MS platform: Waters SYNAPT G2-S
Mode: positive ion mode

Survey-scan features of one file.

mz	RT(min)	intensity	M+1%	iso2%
166.944	0.17	2.3e2	-	-
633.127	0.21	2.5e2	-	-
270.101	0.30	2.7e2	-	-
82.990	0.33	3.5e2	-	-
170.122	0.33	2.7e2	-	-
530.536	0.33	2.5e2	-	-
632.132	0.36	3.2e2	-	-
831.706	0.36	2.6e2	-	-
841.696	0.36	2.2e2	-	-
1128.343	0.40	3.2e2	-	-
335.124	0.40	2.8e2	-	-
1133.364	0.40	2.7e2	-	-
389.399	0.43	2.2e2	-	-
716.190	0.43	1.8e2	-	-
472.458	0.48	3.1e2	-	-
332.970	0.48	2.6e2	-	-
857.194	0.48	2.4e2	-	-
300.861	0.52	3.5e2	-	-
365.162	0.52	3.3e2	-	-
360.959	0.55	2.9e2	-	-
124.079	0.55	1.6e2	-	-
111.084	0.58	3.2e2	-	-
505.116	0.58	2.5e2	-	-
763.247	0.58	2.4e2	-	-
321.132	0.62	2.8e2	-	-
897.754	0.62	2.7e2	-	-
920.743	0.62	1.6e2	-	-
856.195	0.65	2.3e2	-	-
278.893	0.65	1.5e2	-	-
240.224	0.71	3.1e2	-	-
523.312	0.71	2.4e2	-	-
368.424	0.71	2.4e2	-	-
897.760	0.74	2.8e2	-	-
615.153	0.74	1.9e2	-	-
113.108	0.77	3.4e2	-	-
691.175	0.77	2.8e2	-	-
256.962	0.77	2.5e2	-	-
127.116	0.77	1.7e2	-	-
302.860	0.77	1.6e2	-	-
663.468	0.81	1.7e2	-	-
528.523	0.84	3.0e2	-	-
708.144	0.84	2.8e2	-	-
168.140	0.84	2.8e2	-	-
895.739	0.84	2.7e2	-	-
349.330	0.84	2.3e2	-	-
633.123	0.89	3.2e2	-	-
335.127	0.89	3.2e2	-	-
985.312	0.89	3.1e2	-	-
280.246	0.89	2.6e2	-	-
859.741	0.89	2.3e2	-	-
58.058	0.89	1.6e2	-	-
243.282	0.93	3.5e2	-	-
869.729	0.93	2.7e2	-	-
82.990	0.93	2.4e2	-	-
204.221	0.93	2.1e2	-	-
270.098	0.93	2.1e2	-	-
257.230	0.93	1.7e2	-	-
292.957	0.96	3.0e2	-	-
430.092	0.96	2.9e2	-	-
689.178	0.96	2.8e2	-	-
238.877	0.96	1.9e2	-	-
178.867	0.99	3.6e2	-	-
441.301	0.99	3.2e2	-	-
301.137	0.99	2.5e2	-	-
701.432	0.99	2.4e2	-	-
930.221	0.99	2.2e2	-	-
228.222	1.03	3.2e2	-	-
773.261	1.03	2.2e2	-	-
297.044	1.06	3.0e2	-	-
803.677	1.06	2.7e2	-	-
281.096	1.06	2.4e2	-	-
1059.338	1.12	3.4e2	-	-
273.164	1.12	3.3e2	-	-
457.276	1.12	3.3e2	-	-
416.040	1.12	3.2e2	-	-
874.299	1.12	3.1e2	-	-
376.361	1.12	3.0e2	-	-
365.163	1.12	2.5e2	-	-
928.218	1.15	3.3e2	-	-
1128.343	1.15	2.8e2	-	-
530.539	1.18	3.6e2	-	-
332.957	1.18	2.5e2	-	-
417.036	1.18	2.2e2	-	-
409.190	1.18	1.8e2	-	-
689.219	1.21	3.3e2	-	-
142.028	1.21	3.2e2	-	-
371.065	1.21	3.2e2	-	-
221.080	1.21	2.9e2	-	-
505.112	1.21	2.8e2	-	-
507.340	1.21	1.9e2	-	-
268.994	1.25	3.5e2	-	-
146.919	1.25	3.4e2	-	-
207.027	1.25	2.9e2	-	-
320.293	1.25	2.8e2	-	-
389.252	1.25	2.4e2	-	-
733.160	1.25	2.0e2	-	-
260.924	1.28	2.7e2	-	-
817.687	1.28	2.3e2	-	-
82.990	1.28	2.3e2	-	-
430.444	1.28	2.1e2	-	-
331.208	1.34	3.4e2	-	-
300.860	1.34	2.7e2	-	-
874.293	1.34	2.5e2	-	-
846.286	1.34	2.4e2	-	-
357.066	1.37	2.9e2	-	-
707.158	1.37	2.8e2	-	-
522.604	1.37	2.4e2	-	-
772.263	1.37	2.4e2	-	-
394.444	1.40	3.3e2	-	-
168.141	1.40	2.9e2	-	-
782.170	1.40	2.7e2	-	-
374.343	1.40	2.7e2	-	-
403.414	1.44	3.5e2	-	-
762.251	1.44	3.2e2	-	-
181.102	1.44	2.8e2	-	-
1001.247	1.44	2.5e2	-	-
1058.318	1.44	2.3e2	-	-
875.295	1.47	3.4e2	-	-
519.146	1.47	2.8e2	-	-
324.908	1.47	2.6e2	-	-
178.868	1.47	2.6e2	-	-
694.204	1.47	1.7e2	-	-
333.060	1.50	2.6e2	-	-
113.108	1.56	3.3e2	-	-
1075.262	1.56	2.8e2	-	-
332.900	1.56	2.3e2	-	-
342.018	1.56	2.0e2	-	-
332.967	1.59	3.6e2	-	-
332.810	1.59	2.6e2	-	-
141.131	1.62	3.2e2	-	-
332.909	1.66	3.6e2	-	-
349.183	1.69	3.3e2	-	-
389.400	1.69	3.1e2	-	-
441.305	1.69	2.8e2	-	-
453.213	1.69	2.2e2	-	-
1058.350	1.74	2.1e2	-	-
467.210	1.78	2.1e2	-	-
257.230	1.81	3.2e2	-	-
360.960	1.88	3.4e2	-	-
141.131	1.88	2.9e2	-	-
333.000	1.88	1.8e2	-	-
948.326	1.91	3.3e2	-	-
179.029	1.91	3.2e2	-	-
187.185	1.91	2.7e2	-	-
280.247	1.91	2.4e2	-	-
522.606	1.96	2.2e2	-	-
368.426	1.96	2.1e2	-	-
301.072	2.00	2.6e2	-	-
333.312	2.00	1.7e2	-	-
698.235	2.03	3.2e2	-	-
363.375	2.03	2.8e2	-	-
505.114	2.03	2.5e2	-	-
875.298	2.06	3.0e2	-	-
259.279	2.06	2.9e2	-	-
164.989	2.06	2.9e2	-	-
895.741	2.06	2.6e2	-	-
204.220	2.06	1.7e2	-	-
80.940	2.06	1.5e2	-	-
772.255	2.10	3.4e2	65	-
331.208	2.10	2.7e2	-	-
1057.353	2.13	3.1e2	-	-
284.889	2.22	3.0e2	-	-
305.153	2.22	2.9e2	-	-
316.935	2.22	2.5e2	-	-
417.039	2.22	2.4e2	-	-
356.211	2.22	2.3e2	-	-
266.920	2.22	1.9e2	-	-
158.006	2.25	3.4e2	-	-
308.933	2.25	3.3e2	-	-
316.841	2.25	3.0e2	-	-
474.473	2.25	3.0e2	-	-
911.286	2.25	2.8e2	-	-
416.041	2.25	2.4e2	-	-
332.375	2.28	3.4e2	-	-
346.349	2.32	3.6e2	-	-
429.244	2.32	2.6e2	-	-
166.079	2.32	2.6e2	-	-
394.445	2.32	2.5e2	-	-
364.321	2.32	2.2e2	-	-
576.870	2.32	1.9e2	-	-
182.051	2.32	1.9e2	-	-
240.861	2.37	3.5e2	-	-
1059.339	2.37	3.3e2	-	-
763.233	2.37	3.2e2	-	-
928.226	2.37	3.1e2	-	-
316.920	2.37	2.3e2	-	-
631.126	2.41	3.4e2	-	-
332.928	2.41	3.1e2	-	-
82.990	2.41	3.0e2	-	-
80.940	2.41	2.7e2	-	-
403.416	2.41	2.6e2	-	-
158.972	2.41	2.1e2	-	-
144.975	2.41	1.4e2	-	-
280.244	2.44	2.8e2	-	-
1002.245	2.44	2.6e2	91	-
260.924	2.44	2.3e2	-	-
423.480	2.44	1.8e2	-	-
316.226	2.47	2.9e2	-	-
292.956	2.47	2.3e2	-	-
374.379	2.47	1.9e2	-	-
